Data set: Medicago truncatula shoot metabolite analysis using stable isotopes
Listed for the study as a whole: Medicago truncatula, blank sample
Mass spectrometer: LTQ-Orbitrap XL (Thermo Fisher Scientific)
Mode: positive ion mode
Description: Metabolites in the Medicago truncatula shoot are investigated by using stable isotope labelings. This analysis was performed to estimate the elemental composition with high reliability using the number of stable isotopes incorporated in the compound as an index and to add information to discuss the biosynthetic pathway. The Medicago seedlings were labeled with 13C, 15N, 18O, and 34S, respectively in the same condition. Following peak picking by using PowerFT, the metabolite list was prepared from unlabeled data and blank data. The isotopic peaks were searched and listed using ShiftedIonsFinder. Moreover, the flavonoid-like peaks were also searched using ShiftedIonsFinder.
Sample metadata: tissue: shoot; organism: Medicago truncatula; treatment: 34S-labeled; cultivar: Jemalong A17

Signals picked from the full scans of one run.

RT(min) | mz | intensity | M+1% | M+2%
9.80 | 151.058 | 1.1e5 | - | -
9.82 | 664.117 | 6.0e5 | - | -
9.82 | 145.050 | 6.0e5 | - | -
9.82 | 321.116 | 4.6e5 | - | -
9.82 | 124.039 | 4.2e5 | - | -
9.82 | 102.055 | 4.1e5 | - | -
9.82 | 299.134 | 3.9e5 | - | -
9.82 | 240.070 | 2.2e5 | - | -
9.82 | 137.081 | 2.2e5 | - | -
9.82 | 135.065 | 2.2e5 | - | -
9.82 | 247.129 | 2.2e5 | - | -
9.82 | 139.050 | 2.1e5 | - | -
9.82 | 312.130 | 2.1e5 | - | -
9.82 | 275.053 | 2.0e5 | - | -
9.82 | 101.060 | 1.9e5 | - | -
9.82 | 219.086 | 1.7e5 | - | -
9.82 | 282.155 | 1.7e5 | - | -
9.82 | 242.073 | 1.5e5 | - | -
9.82 | 238.074 | 1.3e5 | - | -
9.82 | 273.091 | 1.1e5 | - | -
9.85 | 210.061 | 4.1e5 | - | -
9.85 | 282.120 | 1.7e5 | - | -
9.85 | 470.109 | 1.5e5 | - | -
9.85 | 246.145 | 1.2e5 | - | -
9.89 | 332.123 | 6.7e5 | 30 | -
9.89 | 439.179 | 5.8e5 | 18 | -
9.89 | 436.170 | 3.7e5 | 41 | -
9.89 | 247.058 | 2.1e5 | - | -
9.92 | 283.114 | 3.6e5 | 10 | -
9.92 | 222.061 | 3.4e5 | 10 | -
9.92 | 288.069 | 2.2e5 | - | -
9.92 | 266.087 | 1.7e5 | - | -
9.95 | 324.089 | 4.2e5 | 27 | -
9.95 | 220.042 | 3.8e5 | 14 | -
9.95 | 324.103 | 3.4e5 | 12 | -
9.95 | 193.034 | 3.2e5 | - | -
9.95 | 423.111 | 3.0e5 | 15 | -
9.95 | 428.137 | 2.7e5 | 32 | -
9.95 | 647.171 | 2.3e5 | 27 | -
9.95 | 388.135 | 2.2e5 | 17 | -
9.95 | 439.076 | 2.1e5 | 13 | -
9.95 | 230.990 | 1.8e5 | - | -
9.95 | 316.055 | 1.6e5 | - | -
9.95 | 420.103 | 1.6e5 | - | -
9.95 | 227.016 | 1.5e5 | - | -
9.95 | 175.024 | 1.3e5 | - | -
9.98 | 254.160 | 2.2e5 | - | -
9.98 | 346.124 | 2.1e5 | - | -
10.01 | 144.541 | 4.5e5 | - | -
10.01 | 501.150 | 2.2e5 | 18 | -
10.04 | 195.088 | 4.9e5 | - | -
10.08 | 107.070 | 3.6e5 | 5 | -
10.08 | 129.052 | 2.1e5 | - | -
10.08 | 124.097 | 1.6e5 | - | -
10.08 | 347.128 | 1.4e5 | 33 | -
10.11 | 314.145 | 2.0e5 | 11 | -
10.11 | 243.081 | 1.7e5 | 20 | -
10.11 | 277.069 | 1.3e5 | 9 | -
10.11 | 319.100 | 1.1e5 | - | -
10.15 | 162.076 | 5.6e5 | 8 | -
10.15 | 284.170 | 2.1e5 | 12 | -
10.21 | 184.058 | 3.5e5 | 6 | -
10.21 | 246.145 | 1.1e5 | - | -
10.27 | 312.129 | 5.9e5 | 12 | -
10.27 | 131.129 | 1.4e5 | - | -
10.27 | 186.956 | 1.3e5 | - | -
10.31 | 256.129 | 4.3e5 | 11 | -
10.31 | 227.064 | 4.0e5 | 8 | -
10.31 | 317.084 | 2.4e5 | 15 | -
10.31 | 499.177 | 2.0e5 | 23 | -
10.31 | 205.086 | 1.0e5 | - | -
10.36 | 217.130 | 2.2e5 | - | -
10.42 | 284.170 | 1.3e5 | - | -
10.45 | 170.081 | 1.0e5 | - | -
10.51 | 263.087 | 4.0e5 | 12 | -
10.60 | 176.055 | 1.0e5 | - | -
10.64 | 125.986 | 3.1e5 | 4 | -
10.64 | 167.013 | 1.5e5 | - | -
10.67 | 195.088 | 4.5e5 | - | -
10.70 | 202.180 | 1.2e5 | - | -
10.70 | 326.145 | 1.1e5 | 14 | -
10.74 | 153.547 | 5.8e5 | - | -
10.74 | 130.050 | 4.5e5 | 5 | -
10.77 | 144.541 | 5.3e5 | - | -
10.77 | 338.145 | 1.3e5 | 13 | -
10.77 | 396.644 | 1.1e5 | 38 | -
10.80 | 231.079 | 1.0e5 | - | -
10.83 | 231.089 | 1.3e5 | - | -
10.86 | 371.155 | 5.0e5 | 15 | -
10.86 | 518.140 | 3.7e5 | 18 | -
10.86 | 417.197 | 3.4e5 | 19 | -
10.86 | 434.224 | 3.0e5 | 17 | -
10.86 | 325.113 | 2.7e5 | 10 | -
10.86 | 254.160 | 2.7e5 | 11 | -
10.86 | 644.266 | 2.4e5 | 50 | -
10.86 | 428.182 | 2.4e5 | 47 | -
10.86 | 316.062 | 1.3e5 | - | -
10.86 | 438.167 | 1.2e5 | 39 | -
10.86 | 533.223 | 1.2e5 | 41 | -
10.86 | 678.204 | 1.1e5 | 35 | -
10.89 | 247.058 | 6.8e5 | 9 | 6
10.89 | 470.109 | 4.9e5 | 15 | -
10.89 | 441.155 | 3.7e5 | 17 | 9
10.89 | 444.157 | 3.4e5 | 47 | -
10.89 | 461.161 | 3.4e5 | 19 | -
10.89 | 127.039 | 3.3e5 | 6 | -
10.89 | 340.109 | 2.2e5 | 26 | -
10.89 | 324.134 | 1.8e5 | 29 | -
10.89 | 548.204 | 1.4e5 | 54 | -
10.89 | 669.256 | 1.3e5 | 34 | -
10.89 | 649.250 | 1.2e5 | 26 | -
10.89 | 169.036 | 1.1e5 | - | -
10.93 | 501.150 | 7.0e5 | 18 | 2
10.96 | 309.079 | 3.6e5 | 24 | -
10.96 | 299.072 | 1.2e5 | - | -
10.96 | 308.019 | 1.0e5 | - | -
10.96 | 253.066 | 9.9e4 | - | -
10.99 | 153.547 | 6.3e5 | 12 | -
10.99 | 308.081 | 1.7e5 | 19 | -
11.02 | 293.055 | 3.9e5 | 12 | -
11.02 | 165.055 | 2.8e5 | - | -
11.05 | 362.134 | 1.4e5 | 27 | -
11.08 | 145.050 | 6.4e5 | - | -
11.08 | 107.070 | 3.8e5 | - | -
11.11 | 258.086 | 2.6e5 | 20 | -
11.14 | 307.079 | 3.6e5 | - | -
11.14 | 559.221 | 3.0e5 | 24 | -
11.14 | 154.039 | 2.5e5 | 14 | -
11.14 | 353.076 | 1.9e5 | 12 | -
11.20 | 195.088 | 5.2e5 | - | -
11.20 | 145.050 | 5.1e5 | - | -
11.23 | 125.986 | 3.3e5 | - | -
11.34 | 219.134 | 1.2e5 | 8 | -
11.41 | 195.088 | 4.5e5 | - | -
11.41 | 145.050 | 4.3e5 | - | -
11.51 | 322.107 | 2.9e5 | 12 | 5
11.51 | 249.108 | 1.1e5 | - | -
11.54 | 125.986 | 4.0e5 | - | -
11.54 | 346.085 | 1.0e5 | 11 | -
11.58 | 195.088 | 4.6e5 | - | -
11.58 | 436.342 | 2.6e5 | - | -
11.58 | 173.140 | 1.6e5 | - | -
11.58 | 171.992 | 1.1e5 | - | -
11.69 | 163.060 | 5.3e5 | - | -
11.75 | 229.155 | 3.4e5 | - | -
11.78 | 295.102 | 3.1e5 | 10 | -
11.78 | 176.055 | 2.4e5 | - | -
11.78 | 139.050 | 1.3e5 | - | -
11.78 | 340.160 | 1.0e5 | 15 | -
11.78 | 175.087 | 1.0e5 | - | -
11.81 | 317.084 | 5.8e5 | 11 | -
11.81 | 187.542 | 1.6e5 | 18 | -
11.81 | 326.145 | 1.6e5 | - | -
11.81 | 170.081 | 1.1e5 | - | -
11.84 | 182.081 | 6.2e5 | 10 | -
11.84 | 233.150 | 1.2e5 | - | -
11.84 | 247.129 | 1.2e5 | - | -
11.88 | 166.072 | 3.4e5 | - | -
11.88 | 245.077 | 3.3e5 | 9 | -
11.88 | 113.035 | 2.5e5 | - | -
11.88 | 426.197 | 2.4e5 | 21 | -
11.88 | 190.071 | 1.7e5 | - | -
11.88 | 242.161 | 1.4e5 | - | -
11.91 | 393.137 | 4.7e5 | 14 | -
11.91 | 502.249 | 4.7e5 | - | -
11.91 | 205.054 | 1.2e5 | - | -
11.91 | 453.158 | 1.0e5 | - | -
11.94 | 158.081 | 5.1e5 | 10 | -
11.94 | 160.043 | 1.0e5 | - | -
11.98 | 180.063 | 2.9e5 | - | -
11.98 | 266.096 | 2.1e5 | - | -
11.98 | 140.071 | 1.1e5 | - | -
12.02 | 273.094 | 2.5e5 | - | -
12.02 | 269.161 | 2.5e5 | 12 | -
12.02 | 268.139 | 2.1e5 | 10 | -
12.02 | 296.170 | 1.6e5 | - | -
12.02 | 767.246 | 1.5e5 | - | -
12.02 | 784.272 | 1.5e5 | 30 | -
12.05 | 267.145 | 1.1e5 | - | -
12.09 | 260.160 | 1.2e5 | - | -
12.12 | 328.125 | 4.4e5 | 15 | -
12.12 | 332.134 | 3.3e5 | - | -
12.12 | 193.132 | 3.1e5 | - | -
12.12 | 346.055 | 2.1e5 | - | -
12.12 | 284.134 | 2.1e5 | 13 | -
12.15 | 188.055 | 5.9e5 | 6 | -
12.15 | 210.037 | 1.4e5 | - | -
12.15 | 170.045 | 1.1e5 | - | -
12.18 | 315.089 | 6.8e5 | 22 | -
12.18 | 631.167 | 3.9e5 | 21 | -
12.18 | 320.134 | 2.1e5 | 17 | -
12.18 | 342.116 | 2.1e5 | - | -
12.18 | 629.171 | 1.5e5 | - | -
12.18 | 247.129 | 1.3e5 | - | -
12.21 | 393.137 | 1.1e5 | - | -
12.24 | 165.055 | 3.0e5 | - | -
12.24 | 239.113 | 2.3e5 | - | -
12.24 | 233.150 | 2.3e5 | - | -
12.24 | 261.095 | 1.8e5 | - | -
12.24 | 284.170 | 1.7e5 | - | -
